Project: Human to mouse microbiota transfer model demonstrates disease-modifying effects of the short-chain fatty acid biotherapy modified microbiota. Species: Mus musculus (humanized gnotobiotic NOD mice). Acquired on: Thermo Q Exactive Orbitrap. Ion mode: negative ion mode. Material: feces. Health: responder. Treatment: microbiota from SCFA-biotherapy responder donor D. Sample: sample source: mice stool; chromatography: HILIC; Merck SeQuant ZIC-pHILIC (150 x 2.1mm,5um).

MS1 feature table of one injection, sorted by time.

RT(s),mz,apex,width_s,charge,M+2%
470,435.1766,6.1e5,21,-,-
471,147.0656,1.9e6,30,-,-
471,218.0666,7.4e5,13,-,-
471,137.0355,6.5e5,13,-,-
471,298.1296,5.4e5,17,-,-
471,293.1141,4.7e5,5,-,-
472,189.0557,7.7e5,15,-,-
472,168.0777,5.7e5,5,-,-
472,277.2172,5.7e5,123,-,-
472,301.1657,5.1e5,47,-,-
472,307.1294,4.7e5,10,-,-
472,149.0717,4.1e5,7,-,-
472,165.0317,1.4e6,7,-,-
472,165.0701,1.2e6,10,-,-
472,165.0443,1.0e6,11,-,-
472,164.0716,8.0e5,19,-,-
472,165.0837,7.1e5,6,-,-
472,174.0487,6.9e5,16,-,-
472,165.0748,6.0e5,7,-,-
472,114.0685,4.8e5,9,-,-
473,183.0775,7.1e5,15,-,-
473,233.0456,5.1e5,8,-,-
473,313.0917,4.3e5,6,-,-
473,453.2141,4.0e5,12,-,-
474,129.0557,2.8e6,13,-,-
474,363.1462,6.6e5,10,-,-
474,195.0408,4.5e5,5,-,-
474,242.2207,3.9e5,5,-,-
474,299.0925,3.7e5,7,-,-
475,274.0931,1.2e6,22,-,-
475,301.1074,8.4e5,7,-,-
475,203.0352,7.7e5,11,-,-
475,283.1555,7.6e5,16,-,-
475,184.0438,5.5e5,22,-,-
475,267.1468,4.7e5,16,-,-
476,228.0336,7.8e5,17,-,-
476,273.0388,4.0e5,5,-,-
476,246.0413,3.8e5,5,-,-
477,253.1083,1.8e6,13,-,-
477,554.1402,9.2e5,14,-,-
477,187.0379,7.2e5,9,-,-
477,415.1782,6.9e5,18,-,-
477,196.0717,6.4e5,20,-,-
477,437.1563,5.8e5,22,-,-
477,248.0568,5.3e5,16,-,-
477,120.0535,4.2e5,6,-,-
477,309.1103,4.2e5,16,-,-
477,201.0227,3.9e5,7,-,-
477,259.0276,3.0e5,10,-,-
478,349.1525,2.4e6,16,-,-
478,364.1038,5.9e5,26,-,-
478,453.1009,4.8e5,9,-,-
478,433.1607,4.0e5,14,-,-
479,188.0928,2.3e6,33,-,-
479,234.0881,8.5e5,16,-,-
479,306.1178,6.7e5,23,-,-
479,476.2236,5.2e5,23,-,-
479,321.0402,5.1e5,7,-,-
479,275.0589,4.9e5,19,-,-
479,384.1298,4.8e5,74,-,-
479,597.1441,4.3e5,14,-,-
480,261.0984,9.9e5,24,-,-
480,286.1291,6.0e5,26,-,-
480,130.0872,5.6e5,29,-,-
480,218.0488,5.1e5,14,-,-
480,137.0242,4.8e5,13,-,-
480,396.1016,4.7e5,11,-,-
480,318.1672,4.4e5,24,-,-
480,227.0928,3.9e5,11,-,-
480,296.0776,3.9e5,8,-,-
480,239.0923,3.5e5,26,-,-
481,301.0562,2.6e6,14,-,-
481,262.0859,1.8e6,14,-,-
481,123.0563,9.5e5,16,-,-
481,414.0870,7.7e5,19,-,-
481,154.9808,6.8e5,56,-,-
481,280.0948,6.2e5,18,-,-
481,248.0929,5.1e5,26,-,-
481,319.1303,4.4e5,9,-,-
481,223.0721,4.3e5,29,-,-
481,137.0607,3.2e5,7,-,-
481,299.0711,1.7e6,22,-,-
481,238.0353,1.7e6,10,-,-
481,185.0818,5.8e5,28,-,-
481,339.1554,5.8e5,23,-,-
481,182.0372,5.0e5,11,-,-
481,169.0981,3.8e5,13,-,-
481,259.1302,3.6e5,5,-,-
481,406.1981,3.3e5,11,-,-
482,316.0824,2.6e6,15,-,-
482,311.0768,1.8e6,16,-,-
482,221.0126,1.2e6,12,-,-
482,397.1713,7.5e5,14,-,-
482,172.0403,5.8e5,11,-,-
482,206.0847,5.2e5,24,-,-
482,333.1917,4.8e5,41,-,-
482,200.0647,4.6e5,16,-,-
482,513.3284,4.3e5,162,-,-
482,263.0227,4.3e5,20,-,-
482,334.0935,4.3e5,12,-,-
